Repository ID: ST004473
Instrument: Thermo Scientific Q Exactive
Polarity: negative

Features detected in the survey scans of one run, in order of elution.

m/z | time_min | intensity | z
130.040 | 1.03 | 1.7e5 | -
112.014 | 1.05 | 1.7e5 | -
112.089 | 1.08 | 1.3e5 | -
130.134 | 1.08 | 1.3e5 | -
114.936 | 1.09 | 6.3e4 | -
88.998 | 1.12 | 6.4e4 | -
95.010 | 1.13 | 8.1e4 | -
89.052 | 1.13 | 7.4e4 | -
116.112 | 1.13 | 5.8e4 | -
116.032 | 1.13 | 4.9e4 | -
114.936 | 1.15 | 7.1e4 | -
114.936 | 1.26 | 7.5e4 | -
74.025 | 1.35 | 2.8e5 | -
88.998 | 1.35 | 6.8e4 | -
114.936 | 1.37 | 6.9e4 | -
130.040 | 1.38 | 6.9e4 | -
94.951 | 1.38 | 4.8e4 | -
120.987 | 1.38 | 4.4e4 | -
145.051 | 1.39 | 6.7e4 | -
95.010 | 1.42 | 5.0e4 | -
114.936 | 1.43 | 7.3e4 | -
89.051 | 1.43 | 6.9e4 | -
130.135 | 1.43 | 6.7e4 | -
121.072 | 1.43 | 4.9e4 | -
117.004 | 1.44 | 5.3e4 | -
145.051 | 1.49 | 6.6e4 | -
89.052 | 1.49 | 5.4e4 | -
130.135 | 1.49 | 5.1e4 | -
121.072 | 1.49 | 4.0e4 | -
112.090 | 1.49 | 4.0e4 | -
116.035 | 1.53 | 9.7e4 | -
74.025 | 1.60 | 2.1e5 | -
115.004 | 1.60 | 7.8e4 | -
145.051 | 1.64 | 5.9e4 | -
74.024 | 1.65 | 1.9e5 | -
116.035 | 1.73 | 8.3e4 | -
118.918 | 1.76 | 5.6e4 | -
88.998 | 1.81 | 4.7e4 | -
120.987 | 1.82 | 3.8e4 | -
89.052 | 1.83 | 3.7e4 | -
489.278 | 1.90 | 1.5e5 | 1
433.141 | 1.91 | 8.5e4 | 1
217.977 | 1.92 | 5.2e4 | -
98.956 | 1.92 | 5.1e4 | -
266.151 | 1.93 | 4.3e4 | -
473.283 | 1.94 | 1.2e5 | 1
218.979 | 1.95 | 1.1e5 | -
279.164 | 1.95 | 7.5e4 | -
187.007 | 1.97 | 7.3e4 | -
136.017 | 1.97 | 4.3e4 | -
209.085 | 1.98 | 3.4e5 | 1
315.137 | 1.98 | 2.7e5 | 1
172.991 | 1.98 | 2.1e5 | -
298.157 | 1.98 | 4.5e4 | -
158.987 | 1.98 | 4.5e4 | -
94.951 | 1.99 | 3.7e4 | -
283.111 | 2.01 | 4.7e4 | -
117.004 | 2.03 | 3.8e4 | -
136.017 | 2.05 | 3.8e4 | -
119.976 | 2.07 | 3.7e4 | -
136.017 | 2.08 | 4.5e4 | -
243.992 | 2.09 | 9.4e4 | -
199.044 | 2.13 | 5.9e4 | -
126.953 | 2.16 | 1.1e5 | -
497.168 | 2.17 | 4.3e4 | 1
248.080 | 2.18 | 2.4e5 | 2
241.072 | 2.19 | 4.0e4 | -
82.954 | 2.21 | 1.4e5 | -
84.951 | 2.22 | 6.4e4 | -
272.884 | 2.22 | 4.6e4 | -
195.906 | 2.23 | 4.5e4 | -
769.503 | 2.24 | 9.0e4 | 1
160.914 | 2.24 | 4.2e4 | -
367.358 | 2.25 | 1.2e5 | 1
353.343 | 2.25 | 4.3e4 | -
208.976 | 2.25 | 4.0e4 | -
325.312 | 2.25 | 3.9e4 | -
339.327 | 2.26 | 1.3e5 | 1
365.343 | 2.26 | 5.9e4 | -
331.264 | 2.29 | 4.9e4 | -
136.017 | 2.29 | 4.2e4 | -
337.312 | 2.30 | 4.3e4 | -
204.103 | 2.30 | 4.2e4 | -
235.954 | 2.31 | 2.4e5 | -
309.280 | 2.31 | 2.3e5 | 1
297.280 | 2.31 | 1.3e5 | 1
329.249 | 2.31 | 1.2e5 | 1
305.249 | 2.31 | 1.2e5 | 1
567.536 | 2.32 | 1.4e5 | 1
150.056 | 2.32 | 1.1e5 | -
379.253 | 2.32 | 9.6e4 | -
200.986 | 2.32 | 6.2e4 | -
343.286 | 2.32 | 3.2e5 | 1
168.067 | 2.32 | 9.4e4 | -
307.264 | 2.32 | 8.7e4 | 1
357.938 | 2.32 | 6.9e4 | -
565.521 | 2.32 | 6.5e4 | -
417.905 | 2.32 | 3.8e4 | -
267.233 | 2.33 | 9.0e4 | -
329.270 | 2.33 | 8.9e4 | -
143.991 | 2.33 | 8.8e4 | -
269.140 | 2.33 | 8.0e4 | -
122.024 | 2.33 | 5.9e4 | -
256.366 | 2.33 | 4.8e4 | -
327.254 | 2.33 | 4.8e4 | -
451.151 | 2.33 | 4.4e4 | -
177.997 | 2.34 | 1.0e5 | -
124.984 | 2.34 | 3.8e4 | -
283.114 | 2.35 | 3.2e5 | -
539.505 | 2.35 | 1.4e5 | 1
915.599 | 2.35 | 1.2e5 | 1
339.928 | 2.35 | 1.0e5 | -
138.056 | 2.35 | 8.0e4 | -
281.401 | 2.35 | 6.7e4 | -
341.270 | 2.35 | 6.6e4 | -
221.987 | 2.35 | 4.9e4 | -
287.612 | 2.35 | 4.8e4 | -
447.135 | 2.36 | 2.1e5 | 1
182.046 | 2.36 | 2.0e5 | -
511.473 | 2.36 | 9.5e4 | -
301.239 | 2.36 | 9.2e4 | -
351.221 | 2.36 | 7.6e4 | -
975.620 | 2.36 | 7.3e4 | 1
107.050 | 2.36 | 6.6e4 | -
537.489 | 2.36 | 5.7e4 | -
512.476 | 2.36 | 5.2e4 | -
94.951 | 2.36 | 4.4e4 | -
302.221 | 2.36 | 4.3e4 | -
773.588 | 2.37 | 5.5e4 | 1
529.463 | 2.38 | 1.6e5 | 1
239.202 | 2.38 | 5.1e4 | -
651.521 | 2.39 | 2.4e5 | 1
301.217 | 2.39 | 2.3e5 | -
673.506 | 2.39 | 2.1e5 | 1
599.490 | 2.39 | 1.8e5 | 1
275.046 | 2.39 | 1.3e5 | -
653.538 | 2.39 | 1.1e5 | 1
163.040 | 2.39 | 8.2e4 | -
697.293 | 2.39 | 7.6e4 | -
679.318 | 2.39 | 7.0e4 | 1
254.031 | 2.39 | 6.9e4 | -
214.109 | 2.39 | 6.3e4 | -
703.552 | 2.39 | 5.6e4 | 1
122.025 | 2.39 | 5.3e4 | -
681.297 | 2.39 | 5.0e4 | -
823.741 | 2.39 | 4.9e4 | 1
473.400 | 2.39 | 4.1e4 | -
621.474 | 2.39 | 3.9e4 | -
665.537 | 2.39 | 3.8e4 | -
641.537 | 2.39 | 3.8e4 | -
171.012 | 2.39 | 3.6e4 | -
277.181 | 2.40 | 7.7e4 | -
661.506 | 2.40 | 6.5e4 | 1
613.506 | 2.40 | 5.9e4 | -
313.239 | 2.40 | 5.7e4 | -
669.532 | 2.40 | 5.0e4 | -
126.936 | 2.40 | 4.0e4 | -
649.506 | 2.40 | 3.8e4 | 1
251.013 | 2.41 | 1.1e5 | -
585.329 | 2.41 | 8.7e4 | 1
225.186 | 2.41 | 5.8e4 | -
95.010 | 2.41 | 4.4e4 | -
507.369 | 2.42 | 1.4e5 | 1
149.024 | 2.42 | 1.1e5 | -
701.558 | 2.42 | 1.0e5 | 1
521.385 | 2.42 | 4.0e4 | -
293.176 | 2.43 | 2.4e5 | 1
154.015 | 2.43 | 2.3e5 | -
179.038 | 2.44 | 2.9e5 | -
296.617 | 2.44 | 4.2e4 | -
233.155 | 2.45 | 3.5e5 | 1
655.422 | 2.45 | 2.8e5 | 1
443.248 | 2.45 | 2.0e5 | 1
253.124 | 2.45 | 7.5e4 | -
729.589 | 2.45 | 6.3e4 | -
683.584 | 2.45 | 6.1e4 | 1
715.444 | 2.45 | 4.6e4 | 1
706.637 | 2.46 | 6.7e4 | -
265.181 | 2.47 | 7.7e4 | -
278.001 | 2.47 | 5.3e4 | -
343.171 | 2.48 | 1.2e5 | 1
247.170 | 2.48 | 3.9e4 | -
94.951 | 2.49 | 4.4e4 | -
101.981 | 2.49 | 4.2e4 | -
95.010 | 2.49 | 3.7e4 | -
269.212 | 2.50 | 4.0e5 | -
188.952 | 2.50 | 2.2e5 | -
396.349 | 2.50 | 1.4e5 | 1
190.949 | 2.50 | 1.3e5 | -
221.082 | 2.50 | 9.4e4 | -
305.024 | 2.50 | 6.6e4 | -
167.038 | 2.50 | 5.5e4 | -
225.062 | 2.50 | 5.0e4 | -
127.004 | 2.50 | 4.2e4 | -
93.001 | 2.50 | 3.8e4 | -
118.918 | 2.50 | 3.7e4 | -
367.213 | 2.51 | 3.2e5 | 1
113.024 | 2.51 | 2.5e5 | -
91.022 | 2.51 | 1.8e5 | -
242.176 | 2.51 | 1.5e5 | -
